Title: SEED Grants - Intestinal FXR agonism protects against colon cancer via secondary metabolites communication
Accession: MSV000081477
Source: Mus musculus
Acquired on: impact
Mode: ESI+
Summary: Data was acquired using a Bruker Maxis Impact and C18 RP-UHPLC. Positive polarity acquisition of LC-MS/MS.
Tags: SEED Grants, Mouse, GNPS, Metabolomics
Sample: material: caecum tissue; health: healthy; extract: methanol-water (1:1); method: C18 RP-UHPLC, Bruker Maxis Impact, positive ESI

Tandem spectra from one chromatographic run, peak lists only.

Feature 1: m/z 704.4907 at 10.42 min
115.0786:21 117.0908:46 157.1236:30 175.1340:66 233.1754:43 291.2167:23 313.1998:26 331.2101:26 371.2408:24 380.2456:30 389.2513:46 409.2693:48 429.2822:23 438.2893:73 447.2929:100 467.3092:61 467.8081:23 496.3306:51 496.8311:25 505.3355:88 506.3374:22 525.3523:61 554.3728:40 554.8746:22 563.3752:76 564.3840:24 583.3919:43 583.8983:21 612.4130:46 612.9175:20 621.4147:88 641.4323:30 641.9367:22 670.4589:34 679.4606:74 680.4661:29

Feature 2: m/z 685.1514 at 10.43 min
100.0974:19 115.0837:38 117.0925:56 175.1324:35 176.1367:25 186.1232:23 190.9009:23 191.0930:27 234.1873:19 236.9920:22 331.2096:44 371.2445:31 380.2433:38 389.2527:38 390.2626:23 392.2532:22 409.2769:52 416.9681:24 429.2816:22 439.3100:22 445.2711:20 447.2840:43 467.3208:25 496.3266:51 505.3295:100 506.3528:19 554.3711:29 563.3783:69 564.3790:39 583.3946:25 585.4092:23 621.4235:41 679.4585:64 680.4739:58 682.2081:22 683.4330:21

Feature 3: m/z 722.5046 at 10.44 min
115.0775:15 157.1228:16 175.1318:26 233.1719:11 255.1579:13 313.1969:13 387.2472:15 389.2620:16 438.2872:13 445.2781:33 447.2946:21 466.3000:17 467.3073:13 496.3289:25 503.3207:19 505.3414:12 525.3434:32 525.8487:12 554.3682:17 554.8762:15 583.3989:19 583.8875:14 621.4195:18 634.9254:13 641.4352:12 670.4551:23 670.9514:11 677.4507:12 679.4641:34 699.4710:18 699.9786:11 709.7272:15 720.4883:76 720.7396:100 720.9932:69

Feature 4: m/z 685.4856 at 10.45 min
115.0758:20 147.0018:15 157.1211:31 175.1347:14 224.0609:15 233.1775:20 291.2183:12 313.1925:13 331.2064:27 380.2425:14 389.2512:36 400.2621:12 409.2571:12 409.7754:14 438.2945:22 447.2943:65 448.3000:12 467.3126:35 468.3251:14 496.3355:24 503.3128:22 505.3383:100 525.3560:15 554.9014:14 561.3712:15 562.3604:12 563.3743:56 564.3832:23 583.3909:14 583.8861:13 604.4169:14 612.4203:26 619.4080:16 621.4203:34 622.4225:24 679.4659:52

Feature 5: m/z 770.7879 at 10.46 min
175.1331:39 233.1745:40 351.2308:17 371.2414:18 389.2525:27 438.2868:48 447.2932:35 467.3145:28 487.3257:19 493.5551:16 495.3308:17 496.8388:18 505.3400:86 506.3395:18 526.3517:21 553.3716:22 554.3687:26 563.3755:79 583.3929:25 612.4178:19 612.9172:36 613.4145:16 621.4189:93 622.4272:21 679.4608:100 680.4699:22 699.4681:16 709.7343:21 737.5075:66 738.5120:30 757.0130:19 768.0205:36 768.2708:55 768.5182:68 768.7753:50 769.0317:33

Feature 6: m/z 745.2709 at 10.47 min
99.0794:41 117.0910:75 137.1066:34 175.1325:100 233.1752:50 291.2151:44 371.2453:32 380.2445:36 387.2426:34 438.2879:32 445.2873:35 445.9649:40 447.2956:70 453.2918:58 467.3097:39 478.3087:35 496.3237:34 505.3428:39 535.3459:69 554.3720:48 554.8737:35 563.3805:38 569.3749:39 583.8929:45 593.3942:48 598.4013:57 612.4120:48 612.9176:36 627.4374:46 627.9176:33 671.4595:32 679.4582:45 709.4728:38 709.7386:41 729.0174:31 737.5166:34

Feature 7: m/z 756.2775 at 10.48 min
89.0615:27 115.0760:52 117.0946:42 175.1346:100 233.1779:44 313.2032:32 389.2508:46 405.2504:32 417.2628:41 438.2983:29 438.7904:32 447.2963:37 463.2864:39 467.3038:57 479.3090:46 496.3232:44 504.3282:30 505.3387:45 506.3369:47 521.3248:29 525.3536:62 537.3541:37 562.3747:31 563.3793:34 583.3941:28 591.8916:32 612.4161:43 612.9164:36 621.4159:63 678.9577:35 679.4557:31 695.4554:52 707.4648:38 737.5016:42 753.4986:38 754.4928:30

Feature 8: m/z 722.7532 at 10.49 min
175.1352:23 233.1749:14 291.2212:15 387.2351:13 389.2544:16 437.2777:15 438.2863:31 445.2726:16 447.2897:20 467.3070:18 467.8067:15 495.3180:12 496.3318:17 496.8289:17 505.3260:19 525.3531:22 554.3789:13 561.3625:17 563.3775:14 582.3854:12 583.3882:24 583.9152:14 584.3962:17 613.4376:14 641.4417:15 670.4562:14 670.9700:13 671.4766:12 677.4421:18 679.4553:20 699.4816:13 709.7394:44 720.4903:49 720.7465:100 720.9907:76 721.2465:47

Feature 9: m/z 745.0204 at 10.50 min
115.0769:63 117.0925:80 157.1194:54 175.1331:100 233.1740:66 255.1563:33 313.1996:65 380.2484:32 409.2750:43 419.2603:32 438.2889:48 447.2900:76 467.3048:39 477.3022:56 487.3309:34 496.3339:51 505.3320:77 511.3349:35 525.3540:63 526.3641:36 540.3553:58 561.3719:35 563.3774:64 583.3893:42 593.3862:38 599.4059:33 612.4122:35 612.9155:58 621.4211:50 622.4401:35 641.9453:36 651.4294:34 709.4755:39 709.7431:32 710.4786:32 737.5073:62

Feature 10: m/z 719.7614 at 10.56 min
115.0756:67 117.0914:86 157.1227:36 175.1323:74 233.1769:55 255.1556:40 291.2124:53 313.2012:39 389.2479:41 402.2638:53 409.2669:52 429.2883:38 437.2801:34 445.2798:49 447.2970:48 467.3073:68 487.3251:33 491.3250:41 496.3284:66 503.3221:52 505.3339:100 524.3401:37 547.3694:67 554.3757:49 554.8729:40 563.3774:43 583.8999:33 603.4115:34 612.4173:47 621.4114:56 622.4274:39 634.4328:37 677.4609:43 679.4565:48 699.4734:74

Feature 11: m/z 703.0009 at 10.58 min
117.0913:76 157.1219:35 175.1337:91 233.1737:78 255.1584:15 291.2147:30 313.1982:31 331.2098:34 371.2403:30 380.2443:19 380.7524:20 389.2509:54 409.2675:26 429.2817:23 438.2843:41 438.7885:19 447.2930:94 448.2974:23 467.3100:55 467.8144:38 487.3239:16 496.3281:45 505.3367:100 506.3434:37 525.3524:59 525.8528:17 554.3729:46 554.8782:24 563.3785:59 564.3742:20 583.3929:49 612.4200:24 621.4182:82 622.4194:28 679.4631:66 680.4584:27

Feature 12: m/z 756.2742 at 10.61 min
99.0812:41 115.0763:32 117.0913:71 157.1238:47 175.1313:51 186.1242:47 191.1280:38 231.1598:26 331.2170:30 347.2115:27 389.2504:35 417.2611:33 438.2869:38 438.7938:34 447.2990:68 467.3141:55 496.3273:100 498.9957:27 504.3267:26 505.3275:44 525.8595:40 537.3609:42 562.3708:38 563.3694:39 583.3914:31 591.3868:36 612.4263:28 641.9393:31 670.4597:35 679.4678:36 695.4728:27 707.4692:30 707.9746:40 709.9784:27 737.5042:62 753.5046:66

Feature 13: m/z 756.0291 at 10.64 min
87.0461:68 117.0950:65 175.1290:46 347.2007:59 349.2627:40 389.2477:81 417.2614:53 429.2881:77 447.2899:51 448.3068:52 449.2915:34 467.3134:54 475.3034:47 496.3300:71 505.3276:48 521.3538:34 525.3483:42 554.3698:54 554.8743:56 563.3892:100 583.8923:35 612.4169:63 612.9133:51 620.4155:48 620.9178:35 621.4243:43 622.4312:34 637.4153:41 641.4325:89 670.9615:38 678.9612:35 679.4548:62 695.4613:44 737.5014:73 753.4961:52 754.4923:45

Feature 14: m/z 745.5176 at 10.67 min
115.0771:44 175.1345:51 186.1238:57 233.1775:64 331.2086:34 361.2193:40 380.2491:50 387.2401:41 389.2507:56 409.2673:100 438.2874:80 447.2917:88 467.3057:64 477.3074:41 482.3082:62 496.8286:73 505.3373:54 511.3392:38 525.3516:38 540.3574:48 554.3727:43 554.8782:44 563.3797:67 583.3865:66 598.3974:46 621.4083:49 627.9232:63 656.4420:36 670.4496:36 679.4692:65 685.9658:40 709.4685:48 710.4747:47 728.4883:38 737.4982:81 738.5020:52

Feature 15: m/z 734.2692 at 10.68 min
117.0949:38 166.1294:34 175.1351:100 233.1758:82 291.2195:36 380.2550:39 389.2480:52 409.2638:54 438.2878:62 447.2958:79 448.3016:36 467.3138:57 467.8134:34 473.9865:34 487.3253:33 489.3228:54 496.3278:42 505.3340:38 525.3519:66 525.8477:41 547.3698:50 554.3731:48 563.3737:33 576.3917:41 583.3890:72 583.8964:34 607.4012:60 612.4115:46 612.9070:53 621.4156:52 634.4243:63 670.4559:53 679.4563:52 699.4638:33 731.2394:34 731.4932:38

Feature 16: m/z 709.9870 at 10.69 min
117.0916:16 175.1340:15 233.1737:20 380.2430:29 389.2517:25 409.2670:38 409.7686:22 429.2800:16 438.2868:51 438.7895:28 447.2951:47 467.3094:48 467.8101:27 496.3309:42 496.8293:22 505.3336:29 525.3524:51 525.8528:28 554.3713:49 554.8720:25 563.3776:27 583.3928:41 583.8936:25 612.4142:31 612.9148:24 621.4175:30 622.4257:14 641.4317:25 641.9355:21 670.4552:20 670.9604:17 679.4633:35 680.4670:16 699.4740:17 699.9773:17 709.9865:100

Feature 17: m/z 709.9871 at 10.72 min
175.1334:24 233.1747:19 380.2466:33 389.2510:37 409.2669:52 409.7704:26 438.2896:51 438.7884:25 447.2950:42 467.3075:49 467.8094:26 495.2660:53 496.3325:56 496.8329:25 505.3367:39 525.3518:42 525.8518:34 551.3295:40 552.3350:18 554.3723:43 554.8727:34 563.3768:36 583.3917:39 583.8947:28 607.3904:43 608.3934:23 612.4155:40 612.9152:27 621.4208:33 641.4315:38 641.9380:22 663.4540:20 664.4573:20 679.4576:48 680.4643:19 709.9852:100

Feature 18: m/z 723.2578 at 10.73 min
117.0914:64 157.1211:49 175.1342:100 186.1248:32 233.1745:64 313.2006:43 380.2488:32 389.2535:67 409.2645:34 438.2867:78 447.2944:91 467.3127:65 467.8065:31 496.3311:42 496.8366:43 505.3359:100 525.3533:61 525.8550:37 554.3678:67 554.8755:59 563.3777:90 583.3862:53 583.8947:57 612.4130:48 612.9182:47 621.4210:82 641.4325:56 670.4557:53 670.9560:30 679.4557:88 680.4659:37 685.4365:61 709.4828:58 709.7337:38 709.9778:38 721.4919:35

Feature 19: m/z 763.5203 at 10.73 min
101.0723:100 117.0923:13 170.0730:10 185.1217:10 186.1316:9 233.1725:17 247.8244:10 331.2079:8 388.2585:9 430.2799:10 438.2850:10 447.2910:17 467.8068:11 496.3347:13 503.3246:10 505.3335:12 525.8583:9 563.3755:13 571.0634:9 583.3872:17 612.9095:10 621.4219:14 648.0997:8 679.4569:18 680.4568:9 731.7400:9 735.4930:9 737.4822:9 737.5120:12 746.2563:16 746.3270:9 746.7707:12 747.0121:11 753.5271:9 754.3081:8 757.5150:13

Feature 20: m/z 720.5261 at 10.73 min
117.0906:73 157.1203:33 175.1325:35 233.1757:40 371.2438:40 380.2399:28 380.7520:27 389.2531:30 409.2679:67 409.7659:26 429.2865:24 438.2893:38 438.7894:38 447.2932:100 448.2968:33 467.3089:29 467.8109:31 487.3282:26 489.3191:29 496.3275:58 505.3352:56 512.6756:25 525.3483:77 554.3724:82 563.3795:63 564.3837:31 583.3943:64 583.8965:36 612.4151:64 612.9200:52 621.4184:50 641.9421:22 670.4647:25 679.4626:54 680.4608:41 699.4729:40

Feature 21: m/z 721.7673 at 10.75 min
87.0461:30 117.0908:67 157.1213:28 175.1339:67 233.1749:84 331.2044:29 380.2482:45 389.2506:70 409.2620:50 409.7692:31 438.2867:61 447.2927:89 467.3120:85 467.8135:44 487.3232:34 496.3273:91 496.8294:35 505.3329:67 525.3489:62 525.8530:39 554.3721:76 554.8718:29 563.3801:100 583.3963:51 583.8990:33 612.4098:61 612.9205:44 621.4120:71 623.4276:34 641.4353:35 641.9400:28 661.4552:32 670.4564:32 670.9543:30 679.4658:59 699.9763:41

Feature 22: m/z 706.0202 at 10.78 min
117.0927:38 175.1341:48 215.1454:25 233.1758:42 313.1985:28 380.2472:35 389.2534:63 409.2670:58 409.7679:32 438.2895:63 438.7923:47 447.2944:100 467.3134:84 467.8134:33 496.3297:59 496.8357:37 505.3358:86 506.3367:24 525.3514:56 525.8494:52 554.3727:91 554.8752:32 563.3798:72 564.3828:28 583.3922:57 583.8952:41 612.4165:49 612.9135:31 621.4231:61 622.4283:27 641.4360:47 641.9346:27 670.4566:40 670.9591:27 679.4640:92 680.4685:35

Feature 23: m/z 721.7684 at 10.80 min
115.0767:31 117.0918:79 157.1244:39 175.1342:47 233.1751:50 255.1574:19 313.1982:26 389.2515:71 409.2667:52 435.2868:21 438.2865:63 438.7919:31 447.2961:92 467.3082:36 467.8215:23 496.3333:45 505.3353:100 525.3533:33 525.8547:27 554.3733:63 554.8728:33 563.3770:74 583.3926:57 583.8953:31 584.3967:22 612.4185:26 612.9160:27 621.4179:66 622.4271:22 641.4325:39 641.9380:20 670.4591:21 670.9521:37 679.4621:70 680.4667:34 699.4765:19

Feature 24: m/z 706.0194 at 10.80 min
117.0930:39 157.1218:26 175.1344:60 233.1763:29 291.2189:23 313.1999:26 371.2415:24 380.2459:40 389.2546:71 409.2675:47 409.7681:31 429.2846:30 438.2902:68 438.7914:33 447.2939:100 467.3070:83 467.8137:46 496.3307:71 496.8366:43 505.3363:91 525.3556:70 525.8557:37 554.3718:68 554.8727:51 563.3787:70 583.3914:72 583.8932:38 612.4142:47 621.4201:77 622.4227:39 641.4429:42 641.9393:27 670.4602:28 670.9578:32 679.4639:84 680.4619:29

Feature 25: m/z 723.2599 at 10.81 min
117.0910:58 175.1346:33 186.1246:43 233.1756:52 255.1562:27 313.1986:27 371.2432:29 380.2479:45 389.2520:67 409.2699:55 435.2859:30 438.2939:68 438.7907:29 447.2939:100 467.3105:71 467.8092:49 496.3302:68 496.8309:41 505.3335:65 525.3508:68 525.8572:28 554.3702:53 554.8738:48 563.3760:73 564.3782:27 583.3958:40 583.8983:43 612.4109:50 612.9141:32 621.4194:64 622.4247:36 641.4439:35 670.4487:29 670.9603:27 679.4564:86 699.4760:41

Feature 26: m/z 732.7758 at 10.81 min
117.0932:56 175.1317:68 186.1235:45 233.1769:96 291.2162:59 371.2351:44 380.2490:42 389.2532:47 409.2685:35 429.2872:36 438.2853:73 447.2959:71 460.3024:36 467.3087:86 491.3196:39 496.3297:45 505.3404:98 518.3444:37 525.3462:66 525.8544:52 554.3859:44 554.8756:39 563.3759:100 576.3849:52 583.3900:62 605.9043:43 607.3985:45 621.4221:48 641.9518:36 662.4576:37 670.4535:60 679.4653:76 680.4677:47 699.4764:37 723.4922:55 731.2414:44

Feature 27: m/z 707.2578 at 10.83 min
117.0920:45 175.1329:49 233.1762:40 313.1982:24 371.2450:26 380.2454:45 389.2498:57 409.2661:71 409.7728:31 429.2820:36 438.2893:45 438.7937:38 447.2917:100 467.3105:82 467.8066:36 496.3318:88 496.8318:45 505.3365:90 525.3498:60 525.8514:43 545.3627:24 554.3753:57 554.8768:53 563.3776:66 564.3845:27 583.3907:70 583.8934:33 612.4161:46 612.9194:27 621.4201:89 641.4373:48 641.9379:28 670.4526:36 679.4588:82 680.4622:33 699.9799:29

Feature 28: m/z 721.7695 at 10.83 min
108.0874:31 115.0762:35 117.0909:54 157.1237:47 175.1323:46 186.1232:33 233.1771:83 371.2383:28 380.2497:54 389.2521:80 409.2683:59 438.2883:77 438.7856:40 447.2939:98 467.3075:63 467.8117:70 496.3288:100 496.8320:43 505.3371:93 525.3530:48 525.8555:40 554.3723:64 554.8745:36 563.3752:71 564.3797:28 583.3949:75 583.8928:33 612.4177:70 621.4199:84 641.4362:52 641.9291:44 670.4639:40 679.4601:74 680.4651:51 699.4730:44 699.9833:27

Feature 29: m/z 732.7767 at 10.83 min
115.0759:80 117.0912:100 175.1302:61 233.1733:83 234.1810:40 255.1580:52 273.1862:37 331.2090:37 380.2448:40 389.2538:48 409.2727:73 433.2813:54 447.2957:85 467.3103:61 489.3170:39 496.3337:44 496.8279:37 505.3363:71 506.3411:40 525.3528:53 547.3679:89 549.3646:38 554.3740:39 563.3810:73 583.3959:78 607.4025:40 608.4059:38 612.4110:45 621.4144:73 634.4188:43 665.4449:51 670.9579:54 679.4626:83 680.4660:56 723.4840:49 730.9890:46

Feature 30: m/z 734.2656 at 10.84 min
115.0762:59 117.0911:40 175.1336:100 233.1768:75 375.2357:38 389.2527:38 409.2700:50 431.2834:30 433.2786:83 437.2851:31 438.2905:61 447.2953:78 448.2899:34 460.2986:47 467.3105:34 489.3215:57 489.8261:32 491.3202:33 496.3389:35 505.3420:41 518.8487:33 525.3519:52 547.3714:40 554.3724:30 554.8726:43 576.8807:51 583.3902:34 605.4105:32 612.4171:35 641.4284:39 665.4440:41 670.4458:38 679.4661:37 680.4786:32 699.4721:31 731.2475:68
